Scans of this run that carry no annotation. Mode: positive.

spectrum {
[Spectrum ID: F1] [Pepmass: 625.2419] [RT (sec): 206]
m/z | Rel. Int.
----- | -----
181.050 | 100
247.135 | 76
400.231 | 53
579.200 | 51
275.203 | 49
411.496 | 49
343.103 | 46
313.156 | 46
205.048 | 45
427.201 | 44
199.065 | 44
124.039 | 43
309.131 | 42
469.147 | 42
}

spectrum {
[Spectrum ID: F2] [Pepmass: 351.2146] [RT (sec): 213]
m/z | Rel. Int.
----- | -----
351.212 | 100
235.093 | 44
314.173 | 39
177.116 | 34
156.079 | 32
296.152 | 31
349.166 | 30
180.105 | 30
275.282 | 28
274.109 | 26
335.183 | 26
140.066 | 25
337.216 | 24
189.093 | 23
}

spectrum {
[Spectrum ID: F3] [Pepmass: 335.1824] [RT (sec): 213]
m/z | Rel. Int.
----- | -----
167.069 | 100
127.084 | 73
226.105 | 58
279.181 | 50
333.169 | 50
225.102 | 46
239.073 | 42
175.108 | 41
181.045 | 41
127.106 | 41
138.062 | 41
195.102 | 39
291.182 | 34
319.190 | 33
}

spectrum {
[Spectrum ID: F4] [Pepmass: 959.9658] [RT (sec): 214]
m/z | Rel. Int.
----- | -----
957.991 | 100
81.072 | 58
840.294 | 48
262.048 | 47
657.174 | 44
271.099 | 44
207.058 | 40
372.147 | 37
353.098 | 37
516.517 | 37
111.087 | 36
411.254 | 36
602.088 | 36
473.190 | 33
}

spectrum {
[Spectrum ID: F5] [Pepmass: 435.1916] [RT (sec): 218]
m/z | Rel. Int.
----- | -----
435.192 | 100
121.042 | 42
417.187 | 29
141.091 | 21
391.002 | 21
304.871 | 21
179.034 | 21
183.113 | 20
310.239 | 18
319.193 | 18
418.176 | 18
107.062 | 18
249.061 | 18
317.154 | 17
}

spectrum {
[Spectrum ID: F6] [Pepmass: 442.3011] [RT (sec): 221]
m/z | Rel. Int.
----- | -----
442.304 | 100
147.103 | 33
351.142 | 33
394.362 | 29
115.117 | 26
419.128 | 26
248.058 | 25
309.193 | 24
265.217 | 24
117.100 | 23
302.132 | 23
89.061 | 22
135.116 | 22
176.125 | 22
}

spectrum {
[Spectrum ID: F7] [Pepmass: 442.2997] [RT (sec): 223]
m/z | Rel. Int.
----- | -----
442.305 | 100
135.083 | 55
185.034 | 49
359.253 | 47
103.073 | 45
281.171 | 45
87.040 | 43
199.197 | 42
434.753 | 42
205.081 | 41
330.924 | 40
140.068 | 40
189.172 | 40
422.158 | 40
}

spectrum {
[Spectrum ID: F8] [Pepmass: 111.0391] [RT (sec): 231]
m/z | Rel. Int.
----- | -----
97.028 | 100
111.041 | 58
100.012 | 53
79.016 | 51
96.007 | 40
88.024 | 34
99.010 | 32
90.967 | 12
}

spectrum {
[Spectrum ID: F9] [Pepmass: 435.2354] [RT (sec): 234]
m/z | Rel. Int.
----- | -----
191.074 | 100
155.107 | 99
223.099 | 88
205.093 | 83
386.227 | 82
405.093 | 82
154.911 | 80
411.129 | 80
278.090 | 79
178.072 | 77
294.093 | 74
149.025 | 73
381.249 | 73
227.158 | 71
}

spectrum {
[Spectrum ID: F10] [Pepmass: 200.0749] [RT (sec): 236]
m/z | Rel. Int.
----- | -----
109.068 | 100
155.018 | 80
200.077 | 64
91.053 | 59
177.974 | 35
167.105 | 34
92.053 | 29
119.063 | 27
183.143 | 22
106.038 | 16
156.136 | 11
155.089 | 8
}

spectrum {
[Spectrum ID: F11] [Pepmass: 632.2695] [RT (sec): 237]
m/z | Rel. Int.
----- | -----
417.153 | 100
479.690 | 37
210.128 | 35
427.332 | 34
322.166 | 34
221.087 | 33
482.891 | 33
165.992 | 32
181.053 | 32
127.037 | 31
450.275 | 31
267.196 | 30
529.030 | 30
386.155 | 30
}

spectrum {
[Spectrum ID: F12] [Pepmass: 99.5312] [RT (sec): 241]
m/z | Rel. Int.
----- | -----
99.529 | 100
88.026 | 62
90.522 | 54
88.039 | 22
}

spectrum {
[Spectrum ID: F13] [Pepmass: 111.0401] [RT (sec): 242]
m/z | Rel. Int.
----- | -----
98.512 | 100
99.533 | 62
90.524 | 58
88.022 | 51
96.015 | 29
107.517 | 29
109.536 | 28
99.010 | 24
87.507 | 22
91.522 | 15
97.530 | 14
}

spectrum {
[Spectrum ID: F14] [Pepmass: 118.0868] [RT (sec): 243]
m/z | Rel. Int.
----- | -----
118.087 | 100
91.055 | 16
}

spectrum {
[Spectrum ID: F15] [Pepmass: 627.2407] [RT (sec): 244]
m/z | Rel. Int.
----- | -----
209.081 | 100
616.219 | 53
221.105 | 52
124.077 | 48
440.124 | 48
369.135 | 46
160.012 | 44
196.072 | 44
514.179 | 44
456.179 | 42
512.666 | 41
592.227 | 41
125.057 | 40
426.170 | 40
}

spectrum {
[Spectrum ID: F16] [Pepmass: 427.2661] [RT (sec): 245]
m/z | Rel. Int.
----- | -----
427.266 | 100
102.064 | 15
425.284 | 15
177.113 | 14
167.110 | 12
413.260 | 11
325.174 | 10
425.246 | 10
127.111 | 10
390.240 | 10
361.056 | 9
161.095 | 9
184.053 | 9
184.788 | 9
}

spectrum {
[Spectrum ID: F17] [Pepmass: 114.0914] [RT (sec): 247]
m/z | Rel. Int.
----- | -----
114.092 | 100
94.069 | 46
}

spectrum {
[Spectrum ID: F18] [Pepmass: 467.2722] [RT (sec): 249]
m/z | Rel. Int.
----- | -----
467.275 | 100
465.310 | 40
251.117 | 31
155.107 | 28
450.288 | 25
253.207 | 24
350.129 | 24
431.258 | 23
93.071 | 23
465.257 | 23
227.161 | 22
293.139 | 22
140.049 | 22
237.058 | 21
}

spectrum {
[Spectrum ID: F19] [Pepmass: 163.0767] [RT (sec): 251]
m/z | Rel. Int.
----- | -----
84.961 | 100
105.031 | 100
132.971 | 91
138.057 | 91
90.058 | 84
99.075 | 68
125.984 | 59
93.053 | 27
}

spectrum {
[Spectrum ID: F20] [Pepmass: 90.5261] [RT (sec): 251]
m/z | Rel. Int.
----- | -----
88.023 | 100
83.565 | 33
}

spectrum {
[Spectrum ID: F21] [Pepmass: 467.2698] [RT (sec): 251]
m/z | Rel. Int.
----- | -----
467.274 | 100
465.256 | 38
173.099 | 36
182.095 | 34
438.270 | 28
201.171 | 27
95.045 | 27
431.268 | 25
449.269 | 25
165.127 | 24
157.124 | 24
209.054 | 23
236.147 | 23
356.218 | 23
}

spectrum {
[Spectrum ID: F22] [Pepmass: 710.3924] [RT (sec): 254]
m/z | Rel. Int.
----- | -----
278.191 | 100
279.200 | 52
105.074 | 28
233.134 | 27
191.102 | 26
251.073 | 25
339.132 | 23
241.140 | 22
264.189 | 22
395.235 | 22
479.098 | 21
117.070 | 20
521.190 | 20
277.301 | 20
}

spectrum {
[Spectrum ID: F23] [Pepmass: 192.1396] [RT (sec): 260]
m/z | Rel. Int.
----- | -----
192.141 | 100
170.969 | 28
91.053 | 27
119.049 | 26
164.158 | 22
119.069 | 12
}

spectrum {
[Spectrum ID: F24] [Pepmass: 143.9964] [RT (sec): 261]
m/z | Rel. Int.
----- | -----
111.039 | 100
101.026 | 92
143.998 | 89
103.960 | 88
102.034 | 72
140.010 | 8
}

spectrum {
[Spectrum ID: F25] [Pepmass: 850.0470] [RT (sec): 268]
m/z | Rel. Int.
----- | -----
850.042 | 100
808.003 | 69
515.155 | 52
400.151 | 45
209.078 | 43
465.246 | 43
633.181 | 43
518.059 | 38
771.070 | 35
433.895 | 35
338.199 | 34
351.224 | 32
471.156 | 32
477.195 | 31
}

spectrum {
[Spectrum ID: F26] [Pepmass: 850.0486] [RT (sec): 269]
m/z | Rel. Int.
----- | -----
807.990 | 100
850.050 | 68
642.560 | 49
743.912 | 43
181.048 | 42
429.150 | 42
229.164 | 41
690.879 | 39
367.140 | 39
683.909 | 38
683.073 | 36
191.107 | 35
333.119 | 35
255.060 | 34
}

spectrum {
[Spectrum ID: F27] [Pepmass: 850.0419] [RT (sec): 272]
m/z | Rel. Int.
----- | -----
808.006 | 100
850.045 | 72
434.318 | 62
675.973 | 59
325.109 | 58
340.921 | 56
471.967 | 53
825.287 | 52
840.306 | 52
489.171 | 50
140.069 | 50
328.977 | 49
310.225 | 48
391.246 | 47
}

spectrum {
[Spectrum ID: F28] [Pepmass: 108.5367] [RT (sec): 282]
m/z | Rel. Int.
----- | -----
98.513 | 100
96.009 | 43
106.518 | 38
89.960 | 35
90.958 | 31
102.752 | 28
90.528 | 26
105.394 | 26
}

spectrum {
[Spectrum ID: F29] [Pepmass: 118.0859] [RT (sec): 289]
m/z | Rel. Int.
----- | -----
118.087 | 100
97.083 | 23
}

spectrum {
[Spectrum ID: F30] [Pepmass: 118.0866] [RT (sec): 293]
m/z | Rel. Int.
----- | -----
118.086 | 100
82.011 | 8
}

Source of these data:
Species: Homo sapiens
Instrument: maXis
Study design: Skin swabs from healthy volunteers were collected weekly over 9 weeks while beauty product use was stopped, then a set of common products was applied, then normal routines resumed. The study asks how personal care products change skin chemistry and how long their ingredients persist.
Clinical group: healthy
Material: skin swab, Face
Time: week 9
Method: C18 positive ESI, maXis Q-TOF
Treatment: personal products resumed
Study: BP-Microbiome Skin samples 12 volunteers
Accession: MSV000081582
